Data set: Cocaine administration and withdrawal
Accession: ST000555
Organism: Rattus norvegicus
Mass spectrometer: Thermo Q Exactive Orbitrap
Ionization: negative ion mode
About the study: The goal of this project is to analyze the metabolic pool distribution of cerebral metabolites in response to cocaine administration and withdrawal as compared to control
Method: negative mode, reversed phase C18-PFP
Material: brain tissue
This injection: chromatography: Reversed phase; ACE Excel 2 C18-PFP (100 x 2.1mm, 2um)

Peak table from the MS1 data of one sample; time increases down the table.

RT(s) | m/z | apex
128 | 812.3 | 6.2e3
128 | 665.3 | 6.2e3
129 | 647.3 | 3.0e4
129 | 275.1 | 2.9e4
129 | 859.1 | 2.3e4
129 | 563.3 | 1.9e4
129 | 596.2 | 1.3e4
129 | 761.0 | 1.1e4
129 | 792.1 | 1.0e4
129 | 998.5 | 9.3e3
129 | 455.2 | 9.2e3
129 | 667.3 | 9.1e3
129 | 593.3 | 9.1e3
129 | 858.4 | 9.1e3
129 | 658.0 | 8.0e3
129 | 878.6 | 7.6e3
129 | 325.3 | 7.6e3
129 | 753.6 | 6.9e3
129 | 336.2 | 6.5e3
129 | 689.3 | 6.3e3
129 | 836.1 | 6.1e3
129 | 603.2 | 6.0e3
129 | 573.0 | 4.2e4
129 | 731.3 | 3.8e4
129 | 438.2 | 1.8e4
129 | 588.2 | 1.7e4
129 | 625.2 | 1.3e4
129 | 335.2 | 1.2e4
129 | 398.1 | 1.0e4
129 | 691.9 | 9.9e3
129 | 880.3 | 8.5e3
129 | 529.3 | 8.2e3
129 | 664.2 | 7.8e3
129 | 522.2 | 7.8e3
129 | 231.2 | 7.7e3
129 | 807.2 | 7.5e3
129 | 830.0 | 6.7e3
129 | 804.7 | 6.4e3
129 | 162.0 | 6.4e3
129 | 718.4 | 6.3e3
129 | 781.6 | 6.3e3
129 | 463.1 | 6.2e3
129 | 317.3 | 6.2e3
129 | 643.3 | 4.3e4
129 | 473.2 | 2.8e4
129 | 253.1 | 2.8e4
129 | 645.3 | 2.0e4
129 | 686.4 | 2.0e4
129 | 640.4 | 1.8e4
129 | 560.9 | 1.6e4
129 | 642.2 | 1.5e4
129 | 206.2 | 1.5e4
129 | 410.4 | 1.4e4
129 | 882.8 | 1.2e4
129 | 869.6 | 1.2e4
129 | 849.5 | 1.1e4
129 | 316.2 | 1.1e4
129 | 570.9 | 9.2e3
129 | 719.1 | 8.5e3
129 | 866.1 | 7.4e3
129 | 855.0 | 6.9e3
129 | 914.1 | 6.3e3
129 | 435.2 | 6.0e3
130 | 411.2 | 4.9e4
130 | 500.3 | 3.3e4
130 | 706.1 | 1.5e4
130 | 548.4 | 1.5e4
130 | 844.2 | 1.4e4
130 | 637.3 | 1.4e4
130 | 550.2 | 1.3e4
130 | 855.6 | 1.3e4
130 | 562.2 | 1.2e4
130 | 654.2 | 9.2e3
130 | 690.1 | 9.1e3
130 | 705.3 | 8.9e3
130 | 843.3 | 8.6e3
130 | 314.2 | 8.3e3
130 | 964.8 | 7.3e3
130 | 452.1 | 6.8e3
130 | 700.3 | 6.8e3
130 | 235.1 | 6.7e3
130 | 615.4 | 6.6e3
130 | 889.9 | 6.2e3
130 | 754.8 | 6.2e3
130 | 594.2 | 6.1e3
130 | 635.3 | 4.1e4
130 | 178.1 | 4.0e4
130 | 340.1 | 3.1e4
130 | 349.2 | 1.9e4
130 | 528.1 | 9.9e3
130 | 248.8 | 8.5e3
130 | 116.1 | 8.1e3
130 | 655.2 | 7.4e3
130 | 951.7 | 7.4e3
130 | 699.0 | 6.9e3
130 | 376.1 | 6.7e3
130 | 680.3 | 6.5e3
130 | 374.1 | 6.4e3
130 | 887.1 | 6.3e3
130 | 525.1 | 6.3e3
130 | 467.1 | 6.2e3
130 | 868.0 | 6.0e3
131 | 839.1 | 3.8e4
131 | 551.3 | 2.3e4
131 | 301.1 | 1.7e4
131 | 860.3 | 1.6e4
131 | 350.3 | 1.4e4
131 | 651.2 | 1.1e4
131 | 962.0 | 8.4e3
131 | 926.7 | 8.3e3
131 | 817.4 | 7.4e3
131 | 383.9 | 7.3e3
131 | 783.6 | 7.2e3
131 | 769.3 | 7.1e3
131 | 754.1 | 7.0e3
131 | 302.2 | 6.5e3
131 | 222.0 | 5.1e4
131 | 783.0 | 1.2e4
131 | 527.1 | 1.1e4
131 | 904.8 | 9.5e3
131 | 505.3 | 9.1e3
131 | 324.2 | 8.5e3
131 | 721.3 | 8.3e3
131 | 330.3 | 8.0e3
131 | 516.3 | 7.3e3
131 | 631.3 | 6.6e3
131 | 258.1 | 4.7e4
131 | 420.2 | 1.7e4
131 | 260.2 | 1.5e4
131 | 694.4 | 1.3e4
131 | 927.3 | 7.3e3
131 | 591.1 | 6.7e3
131 | 779.1 | 6.6e3
131 | 464.0 | 6.3e3
132 | 265.1 | 9.4e3
132 | 925.4 | 8.0e3
132 | 732.2 | 1.4e4
132 | 288.2 | 8.9e3
132 | 276.1 | 8.0e3
133 | 830.1 | 3.5e4
133 | 297.1 | 1.8e4
133 | 841.4 | 1.1e4
133 | 854.4 | 6.0e3
133 | 713.0 | 1.4e4
133 | 378.2 | 7.7e3
133 | 363.2 | 7.4e3
133 | 227.1 | 7.0e3
133 | 853.9 | 6.4e3
134 | 461.2 | 1.1e4
134 | 651.1 | 2.2e4
134 | 458.1 | 1.2e4
134 | 662.1 | 6.5e3
135 | 373.1 | 2.5e4
135 | 358.1 | 2.2e4
135 | 607.4 | 1.9e4
135 | 650.8 | 1.4e4
135 | 414.2 | 1.2e4
135 | 851.7 | 6.4e3
135 | 717.2 | 6.2e3
135 | 782.6 | 2.8e4
135 | 608.1 | 2.5e4
135 | 367.1 | 1.4e4
136 | 499.0 | 5.1e4
136 | 455.2 | 2.2e4
136 | 271.1 | 1.1e4
136 | 751.2 | 9.1e3
136 | 411.2 | 8.0e3
136 | 521.2 | 7.8e3
136 | 172.1 | 7.7e3
136 | 282.2 | 1.6e4
137 | 712.5 | 2.7e4
137 | 873.5 | 6.4e3
137 | 423.2 | 4.6e4
137 | 450.2 | 3.4e4
137 | 784.1 | 2.0e4
137 | 862.2 | 9.3e3
137 | 863.1 | 8.8e3
137 | 397.2 | 3.0e4
137 | 192.1 | 1.7e4
137 | 862.6 | 1.6e4
137 | 396.2 | 1.2e4
137 | 384.3 | 9.5e3
137 | 453.1 | 7.6e3
137 | 806.3 | 7.3e3
137 | 188.1 | 6.9e3
137 | 234.1 | 6.4e3
138 | 826.2 | 8.7e3
138 | 932.7 | 7.6e3
138 | 216.1 | 6.0e3
138 | 550.3 | 2.5e4
138 | 932.0 | 9.7e3
138 | 837.7 | 7.7e3
138 | 493.2 | 7.1e3
138 | 190.1 | 6.0e3
139 | 299.1 | 1.3e4
139 | 328.1 | 8.4e3
139 | 827.0 | 8.1e3
139 | 506.3 | 6.6e3
139 | 417.3 | 6.1e3
139 | 658.9 | 6.0e3
